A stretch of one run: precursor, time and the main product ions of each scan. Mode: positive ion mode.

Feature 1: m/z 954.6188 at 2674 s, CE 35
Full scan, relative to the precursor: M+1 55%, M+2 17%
> 333.3699 / 2
> 335.3559 / 5
> 337.2314 / 2
> 503.3863 / 2
> 521.4618 / 2
> 595.5215 / 14
> 613.4427 / 100
> 757.4135 / 4

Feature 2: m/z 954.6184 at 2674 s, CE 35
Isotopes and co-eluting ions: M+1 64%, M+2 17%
> 335.3954 / 4
> 337.3010 / 3
> 503.4504 / 3
> 521.3724 / 3
> 595.4202 / 14
> 613.3986 / 100
> 757.2106 / 6

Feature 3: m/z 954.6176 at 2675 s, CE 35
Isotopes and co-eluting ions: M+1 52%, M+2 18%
> 335.3094 / 5
> 337.3370 / 3
> 503.4499 / 3
> 521.3873 / 2
> 595.4813 / 16
> 613.3898 / 100
> 757.3997 / 6

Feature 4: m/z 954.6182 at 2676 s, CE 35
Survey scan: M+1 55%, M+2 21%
> 335.2613 / 6
> 503.4309 / 4
> 521.4537 / 3
> 595.4400 / 17
> 613.4208 / 100
> 757.2859 / 6

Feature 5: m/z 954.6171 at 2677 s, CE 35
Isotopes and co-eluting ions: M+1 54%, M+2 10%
> 335.3286 / 5
> 503.4868 / 3
> 521.4369 / 3
> 595.4091 / 17
> 613.4208 / 100
> 757.2653 / 7

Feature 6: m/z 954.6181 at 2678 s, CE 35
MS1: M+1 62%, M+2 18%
> 335.2827 / 5
> 489.4395 / 2
> 503.4140 / 3
> 521.4276 / 2
> 539.4678 / 3
> 595.4213 / 16
> 613.4222 / 100
> 757.3668 / 6

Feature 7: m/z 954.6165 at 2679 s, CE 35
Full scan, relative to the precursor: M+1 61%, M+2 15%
> 335.2889 / 4
> 337.3311 / 3
> 503.2894 / 3
> 521.5114 / 3
> 539.4771 / 2
> 595.4060 / 15
> 613.3849 / 100
> 757.3260 / 6

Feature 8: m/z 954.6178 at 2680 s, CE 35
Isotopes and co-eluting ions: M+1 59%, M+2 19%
> 335.3810 / 5
> 337.2814 / 3
> 503.4514 / 2
> 521.4119 / 2
> 543.4178 / 2
> 595.4703 / 15
> 613.3947 / 100
> 757.2587 / 6

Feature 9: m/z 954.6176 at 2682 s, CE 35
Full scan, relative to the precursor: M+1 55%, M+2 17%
> 335.3093 / 4
> 337.3701 / 2
> 521.4462 / 2
> 595.4869 / 15
> 613.4431 / 100
> 757.2860 / 6

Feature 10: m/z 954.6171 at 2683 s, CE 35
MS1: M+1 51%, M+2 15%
> 333.3176 / 2
> 335.3533 / 5
> 337.3536 / 2
> 503.3174 / 2
> 521.3608 / 3
> 595.4446 / 15
> 613.4044 / 100
> 757.2572 / 7

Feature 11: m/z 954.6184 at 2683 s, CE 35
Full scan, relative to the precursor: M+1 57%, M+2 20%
> 335.2396 / 5
> 337.3445 / 2
> 503.2849 / 2
> 595.4138 / 14
> 613.4573 / 100
> 757.4785 / 5

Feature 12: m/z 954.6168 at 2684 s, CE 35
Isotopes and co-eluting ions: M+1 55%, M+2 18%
> 335.3214 / 5
> 337.2414 / 2
> 503.4518 / 3
> 521.4594 / 3
> 539.4088 / 2
> 595.3900 / 15
> 613.3912 / 100
> 757.2571 / 7

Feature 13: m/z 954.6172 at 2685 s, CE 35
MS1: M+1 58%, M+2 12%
> 335.3786 / 4
> 521.5289 / 2
> 595.4523 / 16
> 613.4638 / 100
> 757.4572 / 5

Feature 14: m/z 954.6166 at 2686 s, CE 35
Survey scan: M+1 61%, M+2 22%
> 335.2511 / 5
> 337.3620 / 3
> 521.4292 / 3
> 595.5207 / 14
> 613.3778 / 100
> 757.3564 / 5

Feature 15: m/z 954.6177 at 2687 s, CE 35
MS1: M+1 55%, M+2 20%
> 335.2134 / 5
> 337.2651 / 2
> 503.3984 / 3
> 521.3712 / 2
> 543.3139 / 2
> 595.4161 / 14
> 613.4401 / 100
> 757.2523 / 7

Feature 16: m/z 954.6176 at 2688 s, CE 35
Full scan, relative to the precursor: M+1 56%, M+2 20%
> 335.2725 / 6
> 337.2122 / 2
> 503.3425 / 3
> 521.4016 / 2
> 595.4200 / 15
> 613.3904 / 100
> 757.4716 / 6

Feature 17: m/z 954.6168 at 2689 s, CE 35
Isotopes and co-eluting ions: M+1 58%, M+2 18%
> 335.3009 / 4
> 337.2514 / 2
> 503.4741 / 3
> 521.5217 / 2
> 595.4431 / 18
> 613.4636 / 100
> 757.3365 / 6

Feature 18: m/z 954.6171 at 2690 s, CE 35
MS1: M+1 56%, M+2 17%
> 335.3503 / 5
> 503.4500 / 2
> 521.4381 / 3
> 595.5355 / 14
> 613.4081 / 100
> 757.2491 / 6

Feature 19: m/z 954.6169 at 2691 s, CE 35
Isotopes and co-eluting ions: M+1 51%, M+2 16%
> 333.2949 / 2
> 335.3220 / 5
> 337.3315 / 3
> 521.4812 / 3
> 543.4733 / 2
> 595.3821 / 16
> 613.4321 / 100
> 757.3056 / 6

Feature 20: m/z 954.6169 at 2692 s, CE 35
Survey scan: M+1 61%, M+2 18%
> 335.2978 / 5
> 337.3988 / 3
> 521.4335 / 3
> 539.4999 / 2
> 595.4583 / 16
> 613.4097 / 100
> 757.2468 / 6

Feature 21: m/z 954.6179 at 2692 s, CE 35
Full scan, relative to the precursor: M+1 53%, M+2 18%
> 335.3589 / 5
> 337.2742 / 2
> 521.3673 / 3
> 595.5570 / 15
> 613.4653 / 100
> 757.3214 / 6

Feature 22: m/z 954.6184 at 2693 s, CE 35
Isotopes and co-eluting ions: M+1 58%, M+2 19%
> 335.2987 / 5
> 337.2284 / 3
> 503.4180 / 2
> 595.4751 / 15
> 613.4264 / 100
> 757.3434 / 7

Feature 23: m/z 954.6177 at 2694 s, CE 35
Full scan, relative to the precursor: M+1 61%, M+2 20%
> 333.2382 / 2
> 335.3392 / 4
> 337.3342 / 2
> 503.3306 / 2
> 521.4595 / 4
> 595.4894 / 16
> 613.3977 / 100
> 757.3994 / 5

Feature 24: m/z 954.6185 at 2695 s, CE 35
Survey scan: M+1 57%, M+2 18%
> 335.3282 / 7
> 337.2822 / 2
> 503.3117 / 2
> 521.4917 / 2
> 539.4424 / 2
> 595.4286 / 16
> 613.3882 / 100
> 757.3060 / 6

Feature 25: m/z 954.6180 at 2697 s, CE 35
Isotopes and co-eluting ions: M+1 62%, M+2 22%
> 335.3497 / 5
> 337.2939 / 2
> 503.4475 / 2
> 521.3763 / 2
> 595.5496 / 14
> 613.4648 / 100
> 757.2753 / 6

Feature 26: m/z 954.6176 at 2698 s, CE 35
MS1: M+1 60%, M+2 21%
> 335.2314 / 5
> 337.3539 / 3
> 503.4612 / 2
> 521.4875 / 3
> 539.3496 / 2
> 595.5688 / 14
> 613.4543 / 100
> 757.2230 / 6

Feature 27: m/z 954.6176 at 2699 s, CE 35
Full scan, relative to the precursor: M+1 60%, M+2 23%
> 335.2154 / 6
> 337.3344 / 2
> 521.4146 / 3
> 539.4115 / 2
> 595.3966 / 15
> 613.4397 / 100
> 757.3123 / 7

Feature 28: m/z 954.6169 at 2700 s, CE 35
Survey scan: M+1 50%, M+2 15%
> 335.2762 / 6
> 337.2002 / 2
> 521.4152 / 3
> 539.3859 / 2
> 595.4249 / 14
> 613.4305 / 100
> 757.3785 / 7

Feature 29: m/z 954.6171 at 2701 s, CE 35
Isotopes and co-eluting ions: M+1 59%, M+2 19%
> 335.3576 / 5
> 337.3889 / 3
> 503.3385 / 2
> 521.4885 / 3
> 539.4006 / 2
> 595.5294 / 17
> 613.3849 / 100
> 757.2969 / 6

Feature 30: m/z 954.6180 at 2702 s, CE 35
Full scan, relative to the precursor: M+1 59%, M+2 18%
> 335.3735 / 6
> 503.4160 / 2
> 521.3815 / 3
> 595.5031 / 14
> 613.4119 / 100
> 757.2300 / 6

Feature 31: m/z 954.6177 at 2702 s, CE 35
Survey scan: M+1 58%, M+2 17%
> 335.2812 / 5
> 503.3605 / 2
> 595.4952 / 13
> 613.4390 / 100
> 757.3776 / 8

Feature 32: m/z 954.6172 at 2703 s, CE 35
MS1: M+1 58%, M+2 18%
> 335.2573 / 6
> 503.4619 / 3
> 521.3810 / 4
> 595.4302 / 17
> 613.4027 / 100
> 739.3747 / 2
> 757.2686 / 6

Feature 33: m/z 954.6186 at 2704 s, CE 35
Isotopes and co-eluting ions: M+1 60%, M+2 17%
> 335.3445 / 5
> 337.3005 / 3
> 503.4299 / 2
> 521.4318 / 2
> 595.4235 / 15
> 613.4128 / 100
> 757.3110 / 8

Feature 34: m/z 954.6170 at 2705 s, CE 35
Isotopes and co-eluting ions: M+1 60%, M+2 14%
> 333.3510 / 2
> 335.3427 / 4
> 337.4175 / 2
> 503.4795 / 2
> 521.4608 / 3
> 595.4391 / 16
> 613.4025 / 100
> 757.4586 / 5

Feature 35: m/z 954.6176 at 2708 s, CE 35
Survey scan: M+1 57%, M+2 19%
> 335.3622 / 6
> 337.3181 / 2
> 503.4540 / 2
> 521.3772 / 3
> 595.4369 / 14
> 613.3933 / 100
> 757.3506 / 6

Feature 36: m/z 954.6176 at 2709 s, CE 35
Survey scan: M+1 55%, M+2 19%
> 335.3364 / 4
> 337.3252 / 3
> 503.4722 / 2
> 521.4530 / 2
> 595.5024 / 13
> 613.4319 / 100
> 757.2906 / 5

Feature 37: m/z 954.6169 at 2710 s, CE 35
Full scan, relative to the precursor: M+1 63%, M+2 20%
> 335.3131 / 5
> 337.2578 / 2
> 521.4152 / 2
> 595.5461 / 15
> 613.4147 / 100
> 757.2626 / 5

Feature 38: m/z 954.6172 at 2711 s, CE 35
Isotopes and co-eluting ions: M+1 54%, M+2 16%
> 335.2637 / 5
> 337.3263 / 2
> 521.4340 / 3
> 595.4294 / 14
> 613.4105 / 100
> 757.4844 / 5

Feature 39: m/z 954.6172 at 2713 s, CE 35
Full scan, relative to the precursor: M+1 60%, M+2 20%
> 335.2650 / 5
> 337.2801 / 3
> 489.2112 / 2
> 521.4039 / 3
> 595.4022 / 15
> 613.4438 / 100
> 757.2281 / 7

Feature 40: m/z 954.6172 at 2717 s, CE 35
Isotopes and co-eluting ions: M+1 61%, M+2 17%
> 333.2088 / 2
> 335.4048 / 5
> 337.2909 / 2
> 503.3737 / 3
> 521.4231 / 2
> 543.4213 / 2
> 595.4455 / 14
> 613.4220 / 100
> 757.4175 / 5

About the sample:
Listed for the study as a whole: Arabidopsis thaliana, blank sample
Mass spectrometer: LTQ-FT (Thermo Fisher Scientific)
This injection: tissue: leaf; ecotype: Col-0; genotype: wild-type; organism: Arabidopsis thaliana
Data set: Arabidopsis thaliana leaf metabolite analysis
